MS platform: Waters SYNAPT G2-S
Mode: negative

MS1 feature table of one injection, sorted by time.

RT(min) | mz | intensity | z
13.42 | 144.924 | 4.7e2 | -
13.42 | 834.406 | 4.0e2 | -
13.44 | 626.215 | 2.8e3 | -
13.44 | 621.332 | 2.0e3 | 1
13.44 | 736.489 | 1.9e3 | 1
13.44 | 437.266 | 1.4e3 | -
13.44 | 640.288 | 1.4e3 | -
13.44 | 238.836 | 1.3e3 | -
13.44 | 208.824 | 1.2e3 | -
13.44 | 598.188 | 1.2e3 | 1
13.44 | 222.841 | 1.2e3 | -
13.44 | 498.262 | 1.2e3 | -
13.44 | 697.354 | 1.1e3 | 1
13.44 | 595.319 | 9.4e2 | 1
13.44 | 378.753 | 9.2e2 | -
13.44 | 1000.326 | 8.8e2 | -
13.44 | 737.490 | 8.6e2 | -
13.44 | 686.330 | 8.5e2 | 1
13.44 | 839.164 | 7.1e2 | -
13.44 | 303.233 | 6.9e2 | -
13.44 | 528.308 | 6.8e2 | -
13.44 | 734.472 | 6.5e2 | -
13.44 | 272.791 | 6.0e2 | -
13.44 | 254.851 | 5.8e2 | -
13.44 | 623.350 | 5.4e2 | -
13.44 | 786.505 | 4.7e2 | -
13.44 | 174.864 | 4.6e2 | -
13.46 | 739.236 | 3.0e3 | 1
13.46 | 1064.473 | 2.1e3 | 1
13.46 | 508.339 | 1.5e3 | 1
13.46 | 900.406 | 1.5e3 | 1
13.46 | 568.361 | 1.1e3 | 1
13.46 | 459.147 | 1.0e3 | -
13.46 | 627.350 | 9.6e2 | -
13.46 | 664.194 | 9.4e2 | -
13.46 | 480.309 | 8.4e2 | -
13.46 | 666.397 | 8.4e2 | -
13.46 | 476.278 | 8.2e2 | -
13.46 | 452.278 | 7.5e2 | -
13.46 | 662.328 | 7.4e2 | 1
13.46 | 623.343 | 6.7e2 | -
13.46 | 762.351 | 6.6e2 | -
13.46 | 478.291 | 6.3e2 | -
13.46 | 982.515 | 6.1e2 | -
13.46 | 640.194 | 5.6e2 | -
13.46 | 564.327 | 5.3e2 | -
13.46 | 724.473 | 4.6e2 | -
13.47 | 667.305 | 1.8e3 | -
13.47 | 828.478 | 1.7e3 | -
13.47 | 856.505 | 1.3e3 | 1
13.47 | 592.265 | 1.1e3 | 1
13.47 | 177.903 | 8.5e2 | -
13.47 | 582.375 | 7.6e2 | -
13.47 | 992.543 | 7.2e2 | 1
13.47 | 830.488 | 5.4e2 | -
13.47 | 612.329 | 4.5e2 | -
13.47 | 284.801 | 4.1e2 | -
13.49 | 489.258 | 3.9e3 | 1
13.49 | 520.282 | 1.1e3 | -
13.49 | 568.265 | 9.3e2 | -
13.49 | 584.233 | 8.9e2 | -
13.49 | 387.218 | 8.7e2 | -
13.49 | 902.511 | 8.1e2 | 1
13.49 | 807.223 | 5.1e2 | -
13.49 | 627.828 | 4.5e2 | -
13.51 | 468.703 | 1.5e3 | 2
13.51 | 519.275 | 1.3e3 | 2
13.51 | 281.622 | 9.6e2 | 2
13.51 | 512.771 | 6.1e2 | -
13.51 | 301.809 | 4.1e2 | -
13.53 | 317.129 | 1.9e3 | 2
13.53 | 288.619 | 1.5e3 | -
13.53 | 279.614 | 1.4e3 | 2
13.53 | 300.809 | 1.1e3 | -
13.53 | 368.797 | 8.4e2 | 1
13.53 | 200.881 | 6.0e2 | -
13.54 | 296.616 | 1.2e3 | 2
13.54 | 520.781 | 1.0e3 | -
13.54 | 264.856 | 5.7e2 | -
13.54 | 360.146 | 5.4e2 | -
13.54 | 514.777 | 5.2e2 | -
13.54 | 150.915 | 5.1e2 | -
13.57 | 343.873 | 6.7e2 | -
13.57 | 332.843 | 5.1e2 | -
13.57 | 360.150 | 4.2e2 | -
13.59 | 332.137 | 4.5e2 | -
13.59 | 102.949 | 4.2e2 | -
13.59 | 240.929 | 4.1e2 | -
13.59 | 276.886 | 4.1e2 | -
13.61 | 102.957 | 7.7e2 | -
13.61 | 404.842 | 6.6e2 | -
13.61 | 534.840 | 4.9e2 | -
13.61 | 330.879 | 4.2e2 | -
13.62 | 342.872 | 3.5e3 | -
13.62 | 206.898 | 3.3e3 | 1
13.62 | 410.859 | 2.3e3 | 1
13.62 | 478.847 | 2.0e3 | 1
13.62 | 546.833 | 1.7e3 | -
13.62 | 238.931 | 1.0e3 | -
13.62 | 166.910 | 4.8e2 | -
13.62 | 138.911 | 4.0e2 | -
13.64 | 818.781 | 1.5e3 | -
13.64 | 682.807 | 1.4e3 | -
13.64 | 306.919 | 1.0e3 | -
13.64 | 275.886 | 7.1e2 | -
13.64 | 714.841 | 4.6e2 | -
13.64 | 281.248 | 4.0e2 | -
13.66 | 954.758 | 1.9e3 | 1
13.66 | 750.795 | 1.5e3 | 1
13.66 | 614.820 | 1.5e3 | -
13.66 | 442.894 | 1.1e3 | -
13.66 | 190.928 | 9.4e2 | -
13.66 | 510.881 | 9.0e2 | -
13.66 | 766.771 | 7.1e2 | -
13.66 | 728.846 | 6.6e2 | -
13.66 | 880.794 | 5.1e2 | -
13.66 | 466.853 | 4.6e2 | -
13.66 | 426.833 | 4.6e2 | -
13.67 | 578.867 | 1.0e3 | -
13.67 | 374.906 | 9.0e2 | -
13.67 | 870.810 | 7.7e2 | -
13.67 | 592.872 | 7.1e2 | -
13.67 | 290.949 | 7.0e2 | -
13.67 | 786.840 | 6.9e2 | -
13.67 | 734.825 | 6.2e2 | -
13.67 | 157.012 | 5.4e2 | -
13.67 | 456.898 | 4.6e2 | -
13.67 | 698.780 | 4.5e2 | -
13.67 | 547.834 | 4.2e2 | -
13.69 | 886.769 | 1.5e3 | -
13.69 | 394.890 | 1.3e3 | -
13.69 | 650.866 | 9.6e2 | -
13.69 | 660.859 | 7.3e2 | -
13.69 | 666.840 | 7.1e2 | -
13.69 | 932.807 | 6.3e2 | -
13.69 | 796.832 | 6.3e2 | -
13.69 | 524.885 | 5.8e2 | -
13.69 | 802.825 | 5.6e2 | -
13.69 | 1158.724 | 5.6e2 | -
13.69 | 1152.735 | 5.3e2 | -
13.69 | 782.829 | 5.0e2 | -
13.69 | 949.772 | 4.8e2 | 1
13.69 | 494.820 | 4.8e2 | -
13.69 | 870.793 | 4.5e2 | -
13.69 | 850.814 | 4.3e2 | -
13.69 | 602.829 | 4.3e2 | -
13.69 | 909.786 | 4.3e2 | -
13.69 | 963.326 | 4.1e2 | -
13.69 | 532.865 | 4.1e2 | -
13.71 | 928.831 | 4.2e3 | 1
13.71 | 740.843 | 3.3e3 | 1
13.71 | 996.818 | 3.3e3 | -
13.71 | 944.805 | 2.8e3 | -
13.71 | 876.818 | 2.8e3 | 1
13.71 | 1064.804 | 2.7e3 | -
13.71 | 1012.790 | 2.4e3 | -
13.71 | 514.892 | 2.0e3 | -
13.71 | 936.817 | 1.8e3 | -
13.71 | 1004.805 | 1.8e3 | -
13.71 | 902.825 | 1.7e3 | -
13.71 | 970.810 | 1.6e3 | -
13.71 | 1038.796 | 1.6e3 | -
13.71 | 1132.789 | 1.5e3 | -
13.71 | 868.829 | 1.5e3 | -
13.71 | 1148.763 | 1.4e3 | -
13.71 | 826.850 | 1.3e3 | -
13.71 | 894.836 | 1.2e3 | -
13.71 | 962.826 | 1.1e3 | -
13.71 | 1072.790 | 1.1e3 | -
13.71 | 978.797 | 1.1e3 | -
13.71 | 718.852 | 1.0e3 | -
13.71 | 426.923 | 9.5e2 | -
13.71 | 834.837 | 9.3e2 | -
13.71 | 907.803 | 9.2e2 | -
13.71 | 910.811 | 8.9e2 | -
13.71 | 258.916 | 8.4e2 | -
13.71 | 1022.742 | 8.2e2 | 1
13.71 | 1006.786 | 7.4e2 | -
13.71 | 646.854 | 7.3e2 | -
13.71 | 1001.797 | 7.3e2 | -
13.71 | 854.828 | 7.3e2 | -
13.71 | 800.845 | 7.2e2 | -
13.71 | 892.789 | 7.1e2 | -
13.71 | 938.805 | 7.1e2 | -
13.71 | 970.733 | 6.8e2 | -
13.71 | 933.808 | 6.7e2 | -
13.71 | 972.802 | 6.6e2 | -
13.71 | 1020.776 | 6.4e2 | -
13.71 | 1046.782 | 6.4e2 | -
13.71 | 824.812 | 6.4e2 | -
13.71 | 864.815 | 6.3e2 | 1
13.71 | 922.818 | 6.0e2 | -
13.71 | 1000.796 | 5.9e2 | -
13.71 | 918.800 | 5.8e2 | -
13.71 | 964.812 | 5.8e2 | -
13.71 | 1085.750 | 5.7e2 | -
13.71 | 903.325 | 5.7e2 | -
13.71 | 896.824 | 5.4e2 | -
13.71 | 1038.717 | 5.2e2 | -
13.71 | 1096.752 | 5.2e2 | -
13.71 | 937.316 | 5.1e2 | -
13.71 | 308.916 | 5.0e2 | -
13.71 | 993.806 | 5.0e2 | -
13.71 | 1016.767 | 4.9e2 | 1
13.71 | 975.788 | 4.9e2 | -
13.71 | 1164.735 | 4.8e2 | -
13.71 | 810.827 | 4.8e2 | -
13.71 | 1084.750 | 4.4e2 | -
13.71 | 925.820 | 4.4e2 | -
13.71 | 1002.785 | 4.1e2 | -
13.71 | 895.341 | 4.1e2 | -
13.71 | 994.776 | 4.0e2 | -
13.71 | 1068.774 | 3.9e2 | -
13.73 | 536.883 | 3.5e3 | 1
13.73 | 672.857 | 3.3e3 | 1
13.73 | 808.830 | 3.0e3 | -
13.73 | 468.896 | 2.8e3 | -
13.73 | 400.909 | 2.0e3 | -
13.73 | 1080.776 | 1.6e3 | -
13.73 | 582.879 | 1.6e3 | -
13.73 | 332.922 | 1.5e3 | -
13.73 | 326.903 | 1.1e3 | -
13.73 | 688.828 | 9.9e2 | -
13.73 | 986.784 | 7.5e2 | -
13.73 | 824.799 | 6.8e2 | -
13.73 | 960.779 | 6.6e2 | -
13.73 | 494.909 | 5.8e2 | -
13.73 | 562.896 | 5.5e2 | -
13.73 | 794.858 | 4.9e2 | -
13.73 | 980.777 | 4.7e2 | -
13.73 | 1114.774 | 4.6e2 | -
13.73 | 802.814 | 4.6e2 | -
13.73 | 910.799 | 4.5e2 | -
13.73 | 606.869 | 4.2e2 | -
13.75 | 446.904 | 1.7e3 | -
13.75 | 620.844 | 8.2e2 | -
13.75 | 598.852 | 7.8e2 | -
13.75 | 530.864 | 6.1e2 | -
13.75 | 834.755 | 5.2e2 | -
13.75 | 552.857 | 4.6e2 | -
13.75 | 812.793 | 4.5e2 | -
13.75 | 264.934 | 4.2e2 | -
13.77 | 378.917 | 3.4e3 | 1
13.77 | 310.930 | 2.6e3 | -
13.77 | 462.878 | 5.3e2 | -
13.79 | 242.943 | 4.0e3 | -
13.79 | 464.876 | 4.4e2 | -
13.81 | 586.856 | 7.8e2 | -
13.81 | 450.882 | 7.2e2 | -
13.81 | 382.894 | 4.5e2 | -
13.82 | 360.913 | 4.8e2 | -
13.84 | 396.890 | 1.2e3 | -
13.84 | 200.880 | 9.7e2 | -
13.84 | 398.866 | 6.6e2 | -
13.84 | 292.925 | 4.2e2 | -
13.86 | 518.869 | 8.1e2 | -
13.86 | 468.853 | 4.9e2 | -
13.87 | 268.868 | 9.9e2 | -
13.87 | 336.855 | 5.3e2 | -
13.89 | 536.841 | 4.8e2 | -
13.89 | 360.875 | 4.5e2 | -
13.89 | 172.886 | 4.2e2 | -
13.91 | 224.938 | 8.2e2 | -
13.91 | 400.867 | 6.8e2 | -
13.91 | 512.852 | 5.3e2 | -
13.94 | 332.880 | 1.0e3 | -
13.94 | 404.841 | 5.6e2 | -
13.94 | 208.961 | 5.4e2 | -
13.95 | 328.903 | 2.0e3 | -
13.95 | 260.916 | 1.0e3 | -
13.95 | 462.837 | 7.4e2 | -
13.95 | 330.898 | 6.8e2 | -
13.95 | 526.846 | 5.9e2 | -
13.95 | 460.860 | 4.8e2 | -
13.95 | 286.874 | 4.5e2 | -
13.95 | 530.824 | 4.0e2 | -
13.97 | 326.863 | 1.6e3 | -
13.97 | 458.860 | 1.3e3 | -
13.97 | 460.853 | 7.7e2 | -
13.97 | 394.851 | 7.7e2 | -
13.97 | 544.821 | 7.0e2 | -
13.97 | 392.869 | 6.6e2 | -
13.97 | 542.782 | 6.4e2 | -
13.97 | 436.801 | 5.0e2 | -
13.97 | 257.918 | 4.8e2 | -
13.97 | 152.916 | 4.6e2 | -
13.97 | 478.827 | 4.1e2 | -
13.99 | 192.929 | 4.3e3 | -
13.99 | 344.835 | 3.8e3 | -
13.99 | 346.831 | 3.2e3 | -
13.99 | 232.891 | 3.1e3 | -
13.99 | 206.874 | 2.9e3 | -
13.99 | 250.864 | 2.8e3 | -
13.99 | 319.889 | 2.8e3 | -
13.99 | 252.860 | 2.6e3 | -
13.99 | 538.802 | 2.5e3 | -
13.99 | 312.863 | 2.3e3 | -
13.99 | 472.811 | 2.3e3 | -
13.99 | 189.932 | 2.1e3 | -
13.99 | 270.869 | 2.1e3 | -
13.99 | 208.870 | 2.1e3 | -
13.99 | 276.881 | 2.1e3 | -
13.99 | 470.816 | 2.0e3 | -
13.99 | 102.934 | 1.9e3 | -
13.99 | 222.868 | 1.7e3 | -
13.99 | 314.859 | 1.6e3 | -
13.99 | 452.843 | 1.6e3 | -
13.99 | 158.979 | 1.6e3 | -
13.99 | 298.864 | 1.6e3 | -
13.99 | 224.865 | 1.5e3 | -
13.99 | 520.830 | 1.5e3 | -
13.99 | 390.873 | 1.5e3 | -
13.99 | 337.861 | 1.4e3 | -
13.99 | 194.924 | 1.3e3 | -
13.99 | 146.923 | 1.3e3 | -
13.99 | 234.887 | 1.2e3 | -
13.99 | 606.788 | 1.1e3 | -
13.99 | 275.899 | 9.8e2 | -
13.99 | 542.795 | 9.8e2 | -
13.99 | 254.857 | 9.5e2 | -
13.99 | 482.777 | 9.1e2 | -
13.99 | 145.941 | 9.1e2 | -
13.99 | 341.838 | 9.0e2 | -
13.99 | 306.909 | 8.9e2 | -
13.99 | 454.840 | 8.6e2 | -
13.99 | 210.851 | 8.4e2 | -
13.99 | 476.834 | 8.2e2 | -
13.99 | 196.906 | 7.7e2 | -
13.99 | 510.806 | 6.9e2 | -
13.99 | 328.858 | 6.8e2 | -
13.99 | 104.929 | 6.8e2 | -
13.99 | 464.800 | 6.7e2 | -
13.99 | 280.891 | 6.7e2 | -
13.99 | 101.952 | 6.6e2 | -
13.99 | 564.762 | 6.6e2 | -
13.99 | 256.855 | 6.1e2 | -
13.99 | 114.989 | 6.0e2 | -
13.99 | 522.825 | 5.9e2 | -
13.99 | 148.919 | 5.8e2 | -
13.99 | 326.880 | 5.8e2 | -
13.99 | 608.784 | 5.5e2 | -
13.99 | 496.774 | 5.4e2 | -
13.99 | 480.808 | 5.3e2 | -
13.99 | 278.914 | 5.1e2 | -
13.99 | 390.839 | 4.9e2 | -
13.99 | 310.884 | 4.6e2 | -
14.01 | 338.858 | 1.5e3 | -
14.01 | 544.744 | 1.1e3 | -
14.01 | 254.840 | 1.1e3 | -
14.01 | 310.864 | 9.5e2 | -
14.01 | 174.864 | 8.3e2 | -
14.01 | 266.873 | 7.0e2 | -
14.01 | 278.876 | 6.9e2 | -
14.01 | 239.902 | 4.4e2 | -
14.01 | 434.803 | 4.1e2 | -
14.02 | 190.929 | 3.8e3 | -
14.02 | 146.939 | 2.6e3 | -
14.02 | 342.836 | 2.0e3 | -
14.02 | 288.936 | 2.0e3 | 1
14.02 | 102.949 | 1.4e3 | -
14.02 | 262.858 | 1.1e3 | -
14.02 | 588.817 | 8.8e2 | -
14.02 | 278.895 | 8.8e2 | -
14.02 | 476.805 | 4.8e2 | -
14.02 | 462.801 | 4.5e2 | -
14.02 | 478.803 | 4.4e2 | -
14.02 | 524.807 | 4.4e2 | -
14.02 | 590.811 | 4.1e2 | -
14.04 | 324.862 | 3.2e3 | -
14.04 | 146.961 | 2.9e3 | -
14.04 | 434.870 | 2.0e3 | -
14.04 | 276.896 | 1.3e3 | -
14.04 | 340.835 | 9.8e2 | -
14.04 | 586.817 | 9.7e2 | -
14.04 | 502.858 | 9.2e2 | -
14.04 | 308.906 | 9.2e2 | -
14.04 | 388.873 | 6.7e2 | -
14.04 | 454.818 | 6.6e2 | -
14.04 | 456.859 | 6.5e2 | -
14.04 | 102.972 | 6.2e2 | -
14.04 | 294.884 | 5.8e2 | -
14.04 | 538.778 | 5.6e2 | -
14.04 | 518.830 | 5.4e2 | -
14.04 | 560.756 | 5.2e2 | -
14.04 | 160.977 | 4.0e2 | -
14.04 | 574.819 | 4.0e2 | -
14.06 | 440.888 | 1.7e3 | -
14.06 | 392.849 | 1.5e3 | -
14.06 | 372.900 | 1.4e3 | -
14.06 | 508.874 | 1.3e3 | -
14.06 | 308.890 | 1.1e3 | -
14.06 | 570.845 | 8.9e2 | -
14.06 | 376.877 | 8.0e2 | -
14.06 | 576.862 | 7.4e2 | -
14.06 | 164.927 | 7.4e2 | -
14.06 | 506.836 | 6.0e2 | -
14.06 | 330.838 | 5.8e2 | -
14.06 | 178.949 | 5.4e2 | -
14.07 | 242.943 | 3.4e3 | -
14.07 | 310.930 | 2.1e3 | -
